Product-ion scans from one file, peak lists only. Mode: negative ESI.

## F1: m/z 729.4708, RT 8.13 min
m/z,int
729.4696,100.0

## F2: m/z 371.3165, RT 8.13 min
m/z,int
371.3165,100.0

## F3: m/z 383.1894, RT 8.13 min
m/z,int
313.2383,5.3
314.2417,1.0
381.1950,5.7
383.1894,100.0

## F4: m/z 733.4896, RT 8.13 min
m/z,int
663.3805,73.0
664.3837,28.9
665.3772,48.9
666.3807,16.9
667.3766,9.1
673.4089,100.0
674.4121,38.4
675.4064,37.2
676.4089,12.6
731.4861,3.8
733.4896,35.4

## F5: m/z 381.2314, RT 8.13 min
m/z,int
381.2316,100.0

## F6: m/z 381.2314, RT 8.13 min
m/z,int
96.9601,15.7
381.2319,100.0

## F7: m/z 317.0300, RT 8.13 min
m/z,int
317.0301,100.0

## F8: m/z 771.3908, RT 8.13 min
m/z,int
650.3676,58.5
651.3725,18.4
652.3762,2.8
769.3944,2.7
771.3908,100.0

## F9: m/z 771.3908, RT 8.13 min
m/z,int
78.9590,31.6
178.8844,7.7
179.8922,4.3
180.9001,6.2
196.8949,100.0
771.3903,11.6

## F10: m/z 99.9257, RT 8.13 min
m/z,int
99.9258,100.0

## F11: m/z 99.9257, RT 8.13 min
m/z,int
99.9259,100.0

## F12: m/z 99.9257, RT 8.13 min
m/z,int
99.9257,100.0

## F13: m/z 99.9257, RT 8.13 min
m/z,int
99.9258,100.0

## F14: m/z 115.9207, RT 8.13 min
m/z,int
99.9258,36.5
115.9208,100.0

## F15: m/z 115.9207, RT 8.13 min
m/z,int
99.9258,28.3
115.9208,100.0

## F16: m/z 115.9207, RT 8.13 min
m/z,int
99.9258,28.6
115.9207,100.0

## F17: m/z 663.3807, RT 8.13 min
m/z,int
78.9589,44.4
196.8949,100.0
663.3797,13.6

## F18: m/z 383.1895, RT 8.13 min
m/z,int
99.9259,59.8
115.9208,35.6
116.9286,100.0
337.3474,21.0
383.1907,86.3

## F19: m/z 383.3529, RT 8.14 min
m/z,int
337.3478,1.4
383.3533,100.0

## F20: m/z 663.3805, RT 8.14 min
m/z,int
591.4618,2.5
627.4377,5.9
663.3801,100.0

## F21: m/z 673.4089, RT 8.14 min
m/z,int
627.4037,56.0
673.4064,100.0

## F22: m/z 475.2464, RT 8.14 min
m/z,int
475.2465,100.0

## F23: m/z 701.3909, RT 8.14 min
m/z,int
297.2429,5.2
591.4640,24.1
627.4404,32.8
629.4390,20.8
663.4155,27.1
665.4150,61.7
701.3897,100.0

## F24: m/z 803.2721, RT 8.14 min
m/z,int
801.2780,51.6
803.2720,100.0

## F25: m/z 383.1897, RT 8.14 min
m/z,int
99.9258,12.0
115.9207,7.7
116.9285,22.3
337.3467,5.4
383.1903,100.0

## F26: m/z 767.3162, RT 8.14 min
m/z,int
381.1950,5.6
383.1894,98.9
384.1917,26.8
385.1933,3.5
441.3006,3.6
661.3865,12.6
662.3886,5.6
663.3807,96.2
664.3839,35.1
665.3775,63.2
666.3807,23.4
667.3761,11.7
668.3776,3.5
671.3928,5.3
673.4090,100.0
674.4122,43.2
675.4066,35.6
676.4095,13.7
733.4898,17.2
734.4932,7.7
767.3162,39.9

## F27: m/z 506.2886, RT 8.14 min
m/z,int
506.2889,100.0

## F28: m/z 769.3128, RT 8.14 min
m/z,int
381.1950,5.6
383.1894,98.9
384.1917,26.8
385.1933,3.5
661.3865,12.6
662.3886,5.6
663.3807,96.2
664.3839,35.1
665.3775,63.2
666.3807,23.4
667.3761,11.7
668.3776,3.5
671.3928,5.3
673.4090,100.0
674.4122,43.2
675.4066,35.6
676.4095,13.7
767.3162,39.9
769.3128,66.3

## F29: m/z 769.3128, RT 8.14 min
m/z,int
623.4092,21.4
659.3849,29.7
661.3843,20.0
697.3593,26.5
731.3376,15.7
733.3358,61.1
769.3108,100.0

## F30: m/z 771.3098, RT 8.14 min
m/z,int
381.1950,5.6
383.1894,98.9
384.1917,26.8
385.1933,3.5
441.3006,3.6
661.3865,12.6
662.3886,5.6
663.3807,96.2
664.3839,35.1
665.3775,63.2
666.3807,23.4
667.3761,11.7
668.3776,3.5
671.3928,5.3
673.4090,100.0
674.4122,43.2
675.4066,35.6
676.4095,13.7
767.3162,39.9
768.3193,15.8
769.3128,66.3
771.3101,43.6

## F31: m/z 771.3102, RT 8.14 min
m/z,int
152.9959,6.2
178.8845,23.2
180.9001,6.1
196.8950,100.0
279.2331,5.6
280.2363,3.1
281.2475,3.1
433.2362,6.2
457.1091,3.2
659.3857,3.3
661.3843,7.7
697.3602,7.0
699.3593,3.9
733.3374,8.3
735.3353,13.5

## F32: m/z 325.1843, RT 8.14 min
m/z,int
183.0121,3.9
325.1846,100.0

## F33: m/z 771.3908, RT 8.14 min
m/z,int
78.9588,5.5
178.8844,22.9
180.9001,5.2
196.8949,100.0
457.1090,3.1
771.3926,82.1

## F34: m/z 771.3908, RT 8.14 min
m/z,int
78.9588,4.7
178.8843,13.3
180.9000,5.2
196.8949,100.0
771.3919,77.5

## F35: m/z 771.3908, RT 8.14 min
m/z,int
78.9589,5.5
178.8844,12.9
180.9001,5.1
196.8950,100.0
771.3917,69.1

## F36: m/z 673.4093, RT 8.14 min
m/z,int
96.9695,5.0
152.9959,57.3
153.9992,4.9
155.0000,4.9
255.2333,100.0
256.2365,44.0
257.2394,19.4
279.2331,12.5
280.2367,14.4
281.2477,24.3
391.2259,36.4
392.2293,19.3
393.2317,15.3
409.2362,14.4
410.2396,6.6
411.2424,6.4
417.2375,9.5
627.4041,54.0

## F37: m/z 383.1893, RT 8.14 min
m/z,int
99.9259,13.4
115.9208,9.0
116.9286,21.8
337.3475,2.3
383.1900,100.0

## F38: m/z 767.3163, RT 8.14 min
m/z,int
152.9960,26.5
279.2329,100.0
280.2364,58.1
623.4084,33.2
659.3848,89.5
695.3598,54.3

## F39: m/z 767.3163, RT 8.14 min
m/z,int
279.2332,59.5
280.2367,30.6
623.4085,43.3
659.3856,100.0
695.3608,48.8

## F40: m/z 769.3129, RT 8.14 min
m/z,int
78.9589,96.7
152.9960,39.6
279.2330,100.0
